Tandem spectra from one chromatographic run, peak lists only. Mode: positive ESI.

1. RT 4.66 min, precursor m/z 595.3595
85.0959 1
89.0545 4
133.0825 6
155.0965 2
165.0869 2
177.1108 6
199.1241 3
221.1371 3
247.2070 2
291.2316 3
592.3459 4
592.8741 4
593.3767 3
595.3560 100

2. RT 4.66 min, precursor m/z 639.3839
89.0541 4
124.0792 1
133.0824 6
177.1105 5
199.1223 3
221.1393 3
247.2066 2
291.2325 2
628.3849 2
628.8993 1
636.3689 3
636.9025 5
637.4067 6
639.3823 100

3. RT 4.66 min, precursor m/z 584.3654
85.0958 34
89.0550 96
121.0612 29
133.0826 100
166.0885 34
177.1105 44
210.1180 32
232.1314 30
247.2048 35
291.2336 46
407.2066 35
495.2566 31
581.3286 86
582.3373 42

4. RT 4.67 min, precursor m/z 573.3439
89.0554 7
121.0627 2
133.0824 7
155.0983 2
165.0892 2
177.1097 6
199.1249 2
221.1372 4
291.2339 3
570.3346 3
570.6642 2
570.8436 4
571.3607 3
573.3420 100

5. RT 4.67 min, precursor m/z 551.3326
89.0552 4
124.0771 2
133.0835 10
155.0961 3
165.0881 3
177.1120 6
209.1159 2
221.1339 3
247.2054 3
291.2316 3
548.3231 3
548.8355 4
549.3503 4
551.3303 100

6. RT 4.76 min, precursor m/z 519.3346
517.3713 100
519.3330 37

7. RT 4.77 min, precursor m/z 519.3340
517.3716 100
519.3328 38

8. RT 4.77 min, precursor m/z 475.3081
89.0540 3
133.0827 3
473.3463 100
475.3073 35

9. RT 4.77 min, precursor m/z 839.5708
835.6307 1
836.6108 1
837.5514 1
839.5699 100

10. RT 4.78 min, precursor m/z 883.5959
879.6492 1
880.6403 1
881.5794 1
883.5953 100

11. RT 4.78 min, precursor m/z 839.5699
835.6212 1
836.6225 1
839.5706 100

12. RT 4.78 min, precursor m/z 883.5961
879.6460 1
880.6500 1
881.5822 1
883.5955 100

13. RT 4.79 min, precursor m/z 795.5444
791.5913 1
795.5443 100

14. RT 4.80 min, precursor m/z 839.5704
835.6191 1
836.6151 1
839.5697 100

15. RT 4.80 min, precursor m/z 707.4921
705.4791 1
707.4910 100

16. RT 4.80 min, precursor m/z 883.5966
879.6456 2
880.6471 1
883.5960 100

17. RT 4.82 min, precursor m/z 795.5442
791.5937 1
795.5436 100

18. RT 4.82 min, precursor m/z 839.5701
835.6139 1
836.6281 1
839.5698 100

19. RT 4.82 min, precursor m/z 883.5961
879.6463 1
880.6377 1
883.5966 100

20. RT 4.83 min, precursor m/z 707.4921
704.5352 1
707.4913 100

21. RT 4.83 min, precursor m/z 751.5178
751.5174 100

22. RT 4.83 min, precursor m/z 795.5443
791.5873 1
795.5441 100

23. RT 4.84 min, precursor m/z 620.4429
540.0038 3
620.4427 100

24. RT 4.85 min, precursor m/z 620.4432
540.0054 2
620.4431 100

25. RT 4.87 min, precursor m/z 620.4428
540.0026 2
620.4431 100

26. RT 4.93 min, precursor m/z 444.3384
259.0361 2
315.0970 4
389.1697 5
444.3386 100

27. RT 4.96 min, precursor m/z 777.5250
355.2823 79
356.2864 18
357.2868 2
389.1712 2
445.2335 100
446.2354 22
447.2363 3

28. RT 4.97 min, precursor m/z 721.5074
311.2586 1
355.2855 1
385.1764 1
718.5569 1
719.4406 1
719.4882 1
721.5072 100

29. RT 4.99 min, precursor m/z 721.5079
355.2749 1
718.4337 1
719.4366 2
719.4909 1
721.5074 100

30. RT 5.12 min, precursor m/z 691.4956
89.0533 2
124.0783 2
133.0830 2
144.0750 2
168.0999 2
177.1164 2
255.2491 2
451.2655 11
631.3307 2
687.4515 5
688.4650 5
688.5564 2
689.4712 7
691.4962 100

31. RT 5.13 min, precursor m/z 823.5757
185.1357 1
227.1287 1
327.7958 1
337.1009 2
399.3045 1
437.2950 1
575.2682 1
805.5300 2
819.5387 4
820.5342 4
821.4990 2
821.5531 4
822.0684 1
823.5753 100

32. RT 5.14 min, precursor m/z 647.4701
121.0585 1
165.1250 1
217.0990 3
222.1394 1
254.1552 1
337.1031 19
338.1104 3
439.3191 1
607.3969 1
644.4348 3
645.3824 2
645.4399 4
645.9133 1
647.4699 100

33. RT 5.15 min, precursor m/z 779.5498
283.2581 3
309.2755 2
337.1057 2
758.5641 2
775.4860 4
775.5889 2
775.8496 2
776.0588 2
776.4617 3
776.5110 5
776.5914 2
777.4687 4
777.5351 5
779.5470 100

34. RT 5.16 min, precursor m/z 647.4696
89.0506 1
265.1672 1
275.7958 1
337.1068 12
338.1133 2
470.3022 1
546.3408 1
617.9307 1
644.0186 1
644.4443 2
645.1533 1
645.3600 2
645.4470 5
647.4698 100

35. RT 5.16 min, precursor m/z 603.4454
124.0761 1
133.0839 2
144.0741 1
261.1057 1
365.1355 5
366.1346 1
507.3582 1
520.2571 1
587.4031 1
600.4277 3
600.9293 2
601.3858 3
601.4244 5
603.4464 100

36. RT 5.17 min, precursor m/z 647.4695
133.0841 1
135.1183 1
184.2191 1
221.1149 1
337.1057 16
338.1070 2
457.3136 1
644.3735 1
644.4304 2
645.4031 3
645.4393 4
645.6438 1
645.9244 1
647.4698 100

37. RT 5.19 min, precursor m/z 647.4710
133.0824 1
221.1136 2
283.2593 1
302.1928 1
337.1071 15
338.1186 1
563.3845 1
644.4489 4
645.0598 1
645.3623 1
645.4130 3
645.4477 4
645.9009 1
647.4702 100

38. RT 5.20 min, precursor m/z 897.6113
283.2603 5
309.2805 3
471.2454 3
713.3810 3
816.7229 3
893.5082 4
893.5861 7
894.4587 3
894.5278 4
894.5848 5
894.6312 3
895.5285 3
895.5949 5
897.6130 100

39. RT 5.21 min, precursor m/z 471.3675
111.1148 1
185.1568 1
203.0197 1
263.2422 1
313.1785 1
315.1355 1
417.2178 1
423.3252 1
437.3402 1
453.3734 1
455.3419 1
468.3814 1
469.3473 4
471.3659 100

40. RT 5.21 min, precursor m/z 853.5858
133.1031 1
177.1071 2
227.1245 2
283.2643 1
383.3153 1
427.0997 1
819.5119 1
849.5087 2
849.5832 2
849.6258 3
850.5662 3
851.5130 3
851.5981 2
853.5852 100

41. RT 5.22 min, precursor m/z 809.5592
89.0554 1
133.0822 2
184.0739 1
337.1050 3
471.2347 1
483.3342 1
495.2638 2
495.3335 1
805.5353 1
806.5797 1
806.6921 1
807.4883 1
807.5200 1
809.5584 100

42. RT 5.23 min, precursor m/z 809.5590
133.0795 2
177.1077 2
337.1069 3
383.3140 2
495.2583 2
495.3493 2
496.2577 1
788.5743 1
805.5173 2
806.4990 3
806.5890 2
807.5150 2
807.5708 4
809.5597 100

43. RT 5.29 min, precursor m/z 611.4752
89.0543 40
133.0839 65
133.1064 24
177.1113 34
221.1377 20
283.2580 21
285.2804 46
329.3082 35
391.2297 22
608.3961 26
608.7232 22
609.4060 76
609.9048 35
611.4780 100

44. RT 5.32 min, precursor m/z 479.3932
89.0543 70
97.0970 25
133.0817 65
177.1095 55
239.1476 27
241.2519 20
283.1805 54
283.2612 23
425.3404 38
443.3541 100
444.3554 35
461.3623 61
477.3263 24
479.3981 77

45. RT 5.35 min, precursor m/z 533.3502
85.0250 7
89.0529 7
133.0855 6
153.0472 6
207.0575 7
255.2063 8
326.1095 7
335.2244 9
391.3447 7
457.2834 10
457.3502 58
530.3786 19
531.3824 56
533.3478 100

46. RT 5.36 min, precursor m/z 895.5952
229.7921 7
367.3602 9
396.3838 9
449.3351 7
559.2770 9
645.1812 9
891.5306 9
891.6068 20
892.5585 18
893.4880 7
893.5641 25
893.6104 33
894.0554 9
895.5923 100

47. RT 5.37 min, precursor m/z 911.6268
133.0826 3
559.2955 2
560.3004 2
601.3187 2
827.0196 1
907.0507 1
907.5872 4
907.6648 4
908.0560 2
908.5642 3
908.6287 4
909.5474 1
909.6160 3
911.6280 100

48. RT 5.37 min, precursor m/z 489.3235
83.0799 6
87.0369 6
143.1047 6
166.0825 8
177.1084 7
237.0039 6
269.1361 6
352.2783 7
469.3552 6
479.3309 6
486.3514 7
487.3009 20
487.3458 27
489.3235 100

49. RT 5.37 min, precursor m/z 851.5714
130.0549 4
221.8203 5
313.2766 6
439.3448 4
769.6328 5
847.5334 6
847.5861 6
847.9313 6
848.5259 17
848.7029 5
849.0313 16
849.5369 14
849.5947 31
851.5721 100

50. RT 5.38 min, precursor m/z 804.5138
133.0832 6
184.0702 3
283.2663 10
284.2664 4
365.1391 4
749.0958 4
800.4987 4
801.5113 11
801.5679 4
802.0287 5
802.4869 6
802.5325 12
802.9363 3
804.5173 100

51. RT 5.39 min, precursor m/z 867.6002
133.0829 1
551.3192 9
552.3135 2
553.2755 1
553.3240 1
559.2911 4
863.5969 4
863.6591 2
864.0214 1
864.5186 1
864.5626 2
864.7727 1
865.5900 2
867.5992 100

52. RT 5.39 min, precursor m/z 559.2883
117.0864 2
133.0836 3
166.1276 4
233.1720 3
265.1349 3
285.2847 3
329.3018 3
391.3435 2
439.3509 3
479.3901 3
540.4004 3
557.3691 33
557.4310 4
559.2914 100

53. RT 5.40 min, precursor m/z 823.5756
89.0565 1
133.0848 1
331.3060 1
337.1071 1
359.6970 1
819.5098 1
819.6371 1
820.4826 1
820.5781 2
820.6167 1
821.4772 1
821.5453 2
823.5741 100

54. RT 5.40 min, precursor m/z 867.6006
210.1209 3
265.1286 4
311.2897 3
551.3210 15
552.3146 6
553.3211 3
559.2877 4
863.6335 7
864.5358 7
864.6371 5
865.5795 3
865.7604 3
866.0167 3
867.6010 100

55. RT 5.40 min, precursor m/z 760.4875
89.0536 3
99.0769 4
117.0894 4
133.0844 7
221.1375 5
283.2648 9
337.1047 4
739.4349 3
749.9929 3
757.5418 9
758.0037 7
758.4739 6
758.5638 11
760.4877 100

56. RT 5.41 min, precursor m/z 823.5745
89.0548 2
211.0621 1
221.1325 2
395.2307 2
464.3396 1
738.4659 2
819.4886 3
819.5789 4
819.9950 2
820.5160 5
820.5491 5
821.5011 2
821.5820 4
823.5738 100

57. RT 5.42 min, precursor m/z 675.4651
102.0637 2
133.0846 3
227.1453 2
309.2766 2
337.1067 9
338.1100 3
365.1366 16
366.1389 2
671.6823 2
672.4319 14
672.9313 10
673.4441 8
673.9242 2
675.4625 100

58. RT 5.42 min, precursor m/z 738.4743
735.5229 100
736.5259 46
738.4730 14

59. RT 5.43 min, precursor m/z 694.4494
691.3684 11
691.4974 100
691.9669 6
692.3702 5
692.5012 53
694.4482 55

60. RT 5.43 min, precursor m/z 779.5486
117.0856 2
337.1052 5
467.2769 2
694.4504 3
694.9566 2
775.4625 2
775.5040 3
775.5814 4
776.5475 3
776.5987 2
777.3540 2
777.4888 3
777.5280 5
779.5480 100

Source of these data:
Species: Homo sapiens
Acquired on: maXis
Run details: clinical group: healthy; material: skin
Data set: DrugMetabolism
Accession: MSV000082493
